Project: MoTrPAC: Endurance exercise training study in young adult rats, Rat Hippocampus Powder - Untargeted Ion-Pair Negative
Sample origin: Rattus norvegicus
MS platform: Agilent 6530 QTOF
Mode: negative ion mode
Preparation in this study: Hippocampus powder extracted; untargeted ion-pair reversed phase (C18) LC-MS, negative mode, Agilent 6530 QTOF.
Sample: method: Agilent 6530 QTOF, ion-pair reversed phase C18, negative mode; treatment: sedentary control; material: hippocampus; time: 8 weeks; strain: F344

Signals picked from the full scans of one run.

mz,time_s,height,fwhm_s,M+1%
1088.907,67,4.5e4,6,40
1056.957,67,4.2e4,6,33
763.008,67,3.9e4,6,23
403.025,67,3.8e4,6,14
157.001,67,3.7e4,6,-
1170.915,67,3.6e4,6,47
780.982,67,3.5e4,6,17
1154.940,67,3.3e4,6,44
924.891,67,2.8e4,6,25
1186.890,67,2.6e4,6,47
600.991,67,2.6e4,6,21
1104.882,67,2.5e4,6,-
646.917,67,2.5e4,6,17
1040.981,67,2.4e4,6,-
1138.964,67,2.4e4,6,39
450.950,67,2.2e4,6,15
239.009,67,2.2e4,6,-
305.043,67,2.1e4,6,10
548.934,67,2.0e4,6,19
1106.883,67,1.9e4,6,33
436.975,67,1.7e4,6,16
223.034,67,1.6e4,6,-
862.992,67,1.6e4,6,30
1022.875,67,1.6e4,6,-
59.018,67,1.5e4,9,-
1122.986,67,1.2e4,6,35
1024.873,67,1.2e4,6,33
1042.980,67,1.1e4,6,41
994.925,67,1.0e4,6,22
716.942,67,1.0e4,9,-
1122.919,67,9.4e3,5,-
912.916,67,9.3e3,6,26
798.958,67,9.1e3,6,-
1010.899,67,9.1e3,6,23
746.898,67,8.5e3,6,-
699.978,67,8.5e3,8,-
1174.918,67,8.0e3,9,35
1032.930,67,8.0e3,6,45
830.907,67,7.8e3,6,24
338.992,67,7.7e3,6,-
700.975,67,7.4e3,6,-
731.927,67,7.3e3,6,-
1120.857,67,7.3e3,5,-
1024.929,67,7.2e3,6,59
1130.910,67,7.1e3,5,70
1157.941,67,7.1e3,7,77
1162.931,67,7.0e3,6,112
732.924,67,6.9e3,6,-
829.911,67,6.4e3,6,-
1080.922,67,6.3e3,5,-
844.882,67,6.2e3,6,-
1121.921,67,6.1e3,6,68
1113.937,67,5.9e3,6,-
1196.921,67,5.9e3,10,-
1105.937,67,5.8e3,8,-
634.941,67,5.7e3,6,-
1129.914,67,5.7e3,5,-
354.966,67,5.6e3,6,-
982.938,67,5.5e3,5,63
1107.007,67,5.4e3,6,-
1015.954,67,5.4e3,4,90
254.984,67,5.3e3,5,-
940.867,67,5.3e3,6,-
1178.909,67,5.3e3,5,76
1082.919,67,5.3e3,6,-
1064.947,67,5.1e3,6,-
1009.029,67,5.1e3,6,-
1090.409,67,4.9e3,4,-
1195.930,67,4.8e3,10,117
927.896,67,4.8e3,6,-
485.034,68,1.6e4,6,17
747.033,68,1.3e4,6,-
567.042,68,1.2e4,6,-
667.024,68,5.1e3,6,-
145.062,73,5.5e4,3,6
214.049,73,1.7e4,4,-
471.152,73,8.1e3,4,-
659.267,73,6.5e3,4,-
325.126,73,4.8e3,3,-
381.111,74,7.2e4,6,12
402.165,74,2.3e4,4,15
638.212,74,1.6e4,4,-
792.244,74,6.2e3,3,-
410.127,74,5.1e3,4,-
631.139,75,4.9e4,4,-
756.154,75,4.6e4,4,-
881.168,75,4.0e4,4,-
1006.183,75,3.4e4,4,-
624.066,75,3.4e4,4,-
1131.198,75,3.3e4,4,34
506.124,75,1.8e4,4,-
964.137,75,1.8e4,4,-
589.093,75,1.4e4,4,-
751.078,75,1.4e4,4,-
971.209,75,1.3e4,4,-
883.166,75,1.3e4,4,-
1096.224,75,1.2e4,4,-
1008.180,75,1.2e4,4,31
721.180,75,1.2e4,4,-
846.194,75,1.1e4,4,-
